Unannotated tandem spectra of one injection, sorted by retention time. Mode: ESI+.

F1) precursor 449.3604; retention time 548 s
125.0302:23 184.8876:28 195.1219:17 205.0420:7 278.8614:15 283.8365:23 284.8213:22 360.7383:16 376.1810:9 383.2975:19 383.3364:15 447.2925:18 447.3842:28 449.3607:100

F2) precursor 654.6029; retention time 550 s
89.0596:24 283.2654:68 284.2694:40 286.8753:22 307.9014:24 311.2976:40 313.2969:25 325.8917:25 370.3233:25 391.3134:22 393.1994:24 398.3590:23 504.6591:28 654.6038:100

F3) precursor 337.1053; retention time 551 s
135.1202:25 140.0002:14 146.0243:32 148.9335:13 157.9755:20 168.0408:19 184.8820:21 190.9056:18 295.1570:12 316.1537:25 319.2862:10 335.1950:22 335.3042:20 337.1036:100

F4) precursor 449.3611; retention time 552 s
99.1154:43 149.0234:41 173.0803:40 205.0306:51 273.9630:45 280.8201:48 382.1306:36 401.1116:49 404.7070:43 405.3671:35 434.3583:40 435.6686:40 447.2996:46 449.3595:100

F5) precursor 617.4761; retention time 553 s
181.9529:8 290.8186:8 335.2192:13 337.1745:8 404.7550:8 411.7724:8 449.3727:7 452.7377:8 573.6605:8 601.6049:7 615.4822:8 615.5312:18 615.9420:8 617.4725:100

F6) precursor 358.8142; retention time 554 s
80.9449:38 116.9771:42 151.0640:50 163.0725:98 184.8910:49 190.9016:100 210.9134:54 228.8988:25 278.8612:24 322.9200:49 324.8019:33 333.1419:64 333.2398:11 357.1395:41

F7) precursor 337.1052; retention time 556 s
107.9616:23 158.9667:21 158.9893:28 184.8661:20 230.8914:29 236.1348:25 279.1636:26 282.1678:23 283.2775:23 303.3005:20 311.1386:30 316.1434:29 320.3319:22 337.1058:100

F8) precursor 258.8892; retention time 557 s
90.9756:100 109.0695:62 110.8561:32 167.0734:35 204.1208:38 253.9005:19 254.9057:24

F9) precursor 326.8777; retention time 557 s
90.9748:48 158.9660:100 181.9503:46 203.8766:44 204.8676:48 210.8665:43 217.8861:45 233.9053:51 256.8933:44 261.8896:51 265.0278:52 268.3066:55 279.9031:76 303.1240:50

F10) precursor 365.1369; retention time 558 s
95.0822:26 111.1118:28 158.9594:20 184.8880:23 208.9034:24 216.9238:28 226.9559:23 233.2206:21 250.8909:24 290.8259:33 320.8698:32 331.3307:21 347.2886:21 365.1371:100

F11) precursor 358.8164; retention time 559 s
161.9762:100 163.0746:56 188.9074:59 190.9031:91 191.9030:94 208.9061:74 229.0495:66 244.1538:60 251.9183:62 290.1006:51 297.1692:90 329.1808:68 333.8211:66 357.1378:88

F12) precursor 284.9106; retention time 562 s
116.9749:49 192.8788:47 200.8786:44 202.8643:44 235.8937:31 251.9053:38 256.8962:44 261.8954:100 263.8979:41 273.9629:46 279.9079:82 280.9132:67 281.8953:38 283.2170:32

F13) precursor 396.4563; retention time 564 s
237.9621:2 322.2539:6 323.2587:2 394.3470:49 394.4446:2 396.4561:100

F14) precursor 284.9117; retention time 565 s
80.9449:27 85.0652:36 90.9884:34 126.9673:38 148.9628:53 220.8855:38 233.8979:29 240.8474:31 243.8835:37 245.1114:34 257.8980:28 261.8977:100 263.8930:44 279.8940:35

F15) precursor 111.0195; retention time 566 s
90.5073:16 98.0063:19 99.5114:27 100.5097:29 108.5183:100 109.5164:28

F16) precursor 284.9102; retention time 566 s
147.1003:16 181.1574:16 215.8894:35 216.9229:31 220.8619:14 232.8622:21 234.8989:22 243.8867:16 261.8975:100 262.8832:22 263.8877:29 275.8387:21 279.9024:35 283.1036:27

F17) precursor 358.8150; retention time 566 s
82.0631:38 123.0487:55 151.0592:42 162.9061:28 163.0736:42 169.1950:55 173.0072:48 178.0987:41 190.9002:100 191.9084:49 324.8094:48 341.1875:29 343.1660:37 357.2204:40

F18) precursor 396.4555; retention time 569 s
115.9644:2 134.0985:2 158.9666:2 193.0501:2 226.9558:6 228.8717:2 309.2391:2 312.0000:2 328.8234:2 337.2876:2 379.3066:2 394.3468:16 394.4138:2 396.4548:100

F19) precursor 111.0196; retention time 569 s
99.5116:71 100.5057:12 108.5165:100

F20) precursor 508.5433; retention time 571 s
147.0108:14 155.1744:17 208.9171:15 256.2686:13 271.8017:13 274.8089:22 281.9201:16 283.8661:17 287.1716:13 338.2335:15 342.3334:17 469.3283:13 505.4025:19 508.5451:100

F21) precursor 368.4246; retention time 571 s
158.0680:5 184.8912:9 203.1248:4 243.8429:5 252.8718:4 282.1908:4 296.1483:3 298.8744:3 313.1809:4 320.8762:4 339.1814:4 349.8823:4 366.1310:4 368.4254:100

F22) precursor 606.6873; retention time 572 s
184.8875:6 240.9057:7 296.3297:7 298.3558:7 299.3455:7 301.2161:8 326.3745:7 334.8966:6 349.2318:6 352.3893:7 353.4014:8 407.0577:7 604.3236:6 606.6895:100

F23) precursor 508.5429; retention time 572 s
161.0806:27 168.0434:20 184.8858:27 196.9114:19 256.2667:24 284.2967:19 315.8287:22 374.8824:30 424.7333:22 426.8008:23 453.7870:18 469.3847:23 489.8318:19 508.5421:100

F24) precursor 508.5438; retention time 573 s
140.0684:12 168.0356:10 190.9014:11 203.0567:11 225.8858:11 256.2635:21 265.1860:10 268.1402:11 325.0417:12 352.7998:11 465.7907:11 470.3875:13 489.8241:13 508.5433:100

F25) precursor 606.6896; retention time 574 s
147.0060:5 216.9378:5 298.3485:11 299.3412:8 314.9881:5 326.2812:6 352.3853:10 437.3667:5 488.9399:5 583.0014:7 588.3755:6 596.4659:5 604.4123:7 606.6888:100

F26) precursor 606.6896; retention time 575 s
101.0705:5 124.1204:5 190.9263:4 228.8928:5 253.1122:4 298.3495:7 299.3490:4 352.3932:5 354.4124:6 355.4127:4 409.1824:5 603.5421:4 604.4050:7 606.6895:100

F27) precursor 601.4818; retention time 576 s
133.0856:56 168.0357:61 226.9629:47 284.8141:82 298.9845:54 319.2229:46 325.1961:54 336.8131:46 432.7408:46 463.1935:46 598.4589:63 598.9161:55 599.4910:62 601.4792:100

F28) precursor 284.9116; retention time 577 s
80.9450:30 117.9662:36 168.0359:38 192.8763:34 209.1130:32 216.9207:31 220.8656:40 224.0464:40 230.8854:36 238.8800:33 251.9656:34 261.8946:100 263.8931:46 279.9115:32

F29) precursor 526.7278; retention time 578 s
182.8686:45 183.0972:41 190.9023:100 191.9029:44 226.9493:41 280.8536:40 296.8745:48 306.1671:49 353.8393:48 380.9659:49 388.9189:42 440.3412:44 440.7043:47 524.4491:57

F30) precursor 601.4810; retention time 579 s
171.1170:22 228.9928:22 284.8132:24 297.1630:22 301.2137:25 305.1460:23 342.7839:31 395.9851:34 430.3541:25 488.7883:26 502.2900:30 558.5876:22 599.4625:34 601.4749:100

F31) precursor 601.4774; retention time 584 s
206.8904:32 226.9427:30 294.8596:30 319.2271:100 320.2208:33 336.0796:31 362.9181:39 397.3848:32 525.2811:34 557.4952:30 593.5221:31 598.4210:61 599.4017:30 601.4750:99

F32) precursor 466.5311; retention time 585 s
80.9447:11 86.1005:10 136.0808:10 158.9588:9 184.8791:13 191.1486:13 228.9554:9 242.9276:12 300.8500:8 352.8126:13 353.8159:8 370.8091:8 409.2018:9 466.5344:100

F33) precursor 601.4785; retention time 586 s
226.9480:17 244.8558:16 266.2424:14 268.9546:15 291.8294:14 319.2243:46 363.7648:15 410.7680:18 411.9535:18 450.4263:17 598.4571:17 598.9097:16 599.9377:18 601.4803:100

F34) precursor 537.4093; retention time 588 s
139.0495:24 168.0334:33 184.8936:26 207.0112:26 253.9609:25 254.2905:27 270.3165:27 284.8131:26 353.8095:27 365.8693:23 372.8573:26 397.7547:24 424.8611:27 537.4113:100

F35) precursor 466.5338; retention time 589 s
99.1155:10 158.9644:8 183.2022:10 184.8851:7 185.1204:9 185.8921:10 256.2598:12 284.8190:9 296.8746:8 303.8238:8 354.8124:8 427.4096:8 450.3556:8 466.5326:100

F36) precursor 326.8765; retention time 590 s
90.9733:100 128.9486:35 128.9644:33 158.9619:71 234.9025:38 239.8829:44 245.0836:50 261.8993:37 263.8964:73 280.9105:41 281.8996:38 286.1257:37 303.2870:43 325.2712:47

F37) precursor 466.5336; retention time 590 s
83.0223:33 132.9776:27 184.8909:33 184.9798:25 208.9177:33 245.1054:30 287.1219:32 315.7269:28 317.8535:31 352.8033:35 399.7914:25 420.7204:27 421.3363:31 466.5373:100

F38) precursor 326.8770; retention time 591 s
90.9768:88 99.0422:39 158.9632:100 190.0264:29 190.8962:22 261.8942:33 263.8897:27 269.9176:25 279.9070:31 280.0078:26 281.9117:22 281.9473:40 304.9101:32 325.2715:29

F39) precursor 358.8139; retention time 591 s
87.9832:46 120.9844:60 163.0684:35 184.8822:44 187.0048:32 190.9017:100 197.0622:43 245.1424:33 268.3130:35 319.1835:32 334.1406:43 357.1282:41 357.2208:37 357.2540:35

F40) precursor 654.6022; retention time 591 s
90.9770:34 140.1133:37 158.9634:65 226.9488:36 240.1505:30 267.0998:30 283.2629:35 307.2079:34 311.2934:42 312.3409:30 370.3353:44 398.3636:46 446.7174:30 654.6047:100

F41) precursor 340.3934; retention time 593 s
75.9796:97 107.9678:100 184.0615:92 191.0117:71 194.0847:58 226.0476:80 249.8997:48 257.1005:88 268.1016:65 281.1569:43 302.2663:57 311.1301:88 316.1436:57 340.3949:86

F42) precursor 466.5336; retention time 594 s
77.1119:11 90.9771:13 104.9710:10 109.0676:10 127.1646:9 183.2103:11 184.8932:18 198.7797:9 226.9513:10 252.8754:9 332.8123:10 352.7989:18 462.3828:13 466.5396:100

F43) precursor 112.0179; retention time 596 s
97.0063:100 100.0133:79 101.0148:99 106.0124:92

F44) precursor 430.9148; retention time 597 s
117.0526:16 158.9638:28 159.9661:16 182.9011:19 187.0758:13 226.9506:100 227.9565:18 280.1747:17 284.1653:13 315.1373:14 320.8556:13 362.9410:15 429.2366:15 429.3643:12

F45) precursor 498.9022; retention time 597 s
158.9606:48 158.9780:39 212.9078:34 226.9543:100 282.8966:26 294.9455:61 306.8984:30 320.8805:37 340.1458:34 362.9272:70 376.8489:27 382.8428:27 388.8488:28 432.8274:33

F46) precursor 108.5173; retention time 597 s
86.9403:9 88.0020:16 89.9730:12 98.0134:100 98.0713:5 98.9652:9 107.0136:13

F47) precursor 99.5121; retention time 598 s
74.9353:5 78.9980:12 79.0170:14 79.9965:5 87.0030:7 88.0037:57 88.0214:31 89.0008:17 90.0219:4 97.0092:100 97.0304:16 98.0086:28

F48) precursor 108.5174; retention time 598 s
77.9977:15 81.9604:10 87.0043:28 88.0205:10 89.0050:22 91.9389:12 92.9501:8 95.0135:15 98.0133:100 100.0717:6 101.0305:6 106.0142:11 106.9188:10 107.0112:11

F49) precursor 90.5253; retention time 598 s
74.9416:6 78.9964:11 79.0177:76 88.0035:35 88.0227:100 89.0056:7

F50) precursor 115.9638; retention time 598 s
92.9444:12 98.9630:24 111.9388:18 112.9528:17 114.0223:23 115.9634:100

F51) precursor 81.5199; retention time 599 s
79.0169:100

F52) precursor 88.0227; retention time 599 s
74.9347:65 81.9388:44 85.0065:34 86.0139:54 88.0223:100

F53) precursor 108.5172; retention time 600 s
77.0004:14 77.9987:16 86.0061:17 86.9579:12 87.0030:100 87.0718:13 88.0037:11 90.9474:31 95.0104:11 96.0089:50 96.0246:13 97.0246:10 98.0129:61 100.0180:11

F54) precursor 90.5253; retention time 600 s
77.9995:13 79.0000:10 79.0167:47 79.0353:14 87.0025:29 88.0044:19 88.0231:100 89.0005:11

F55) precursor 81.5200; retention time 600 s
79.0178:100 79.0954:94 79.8966:21

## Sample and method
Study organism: Homo sapiens
Acquired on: maXis
Material: personal beauty product
Method: UPLC-Q-TOF maXis positive mode
Dataset: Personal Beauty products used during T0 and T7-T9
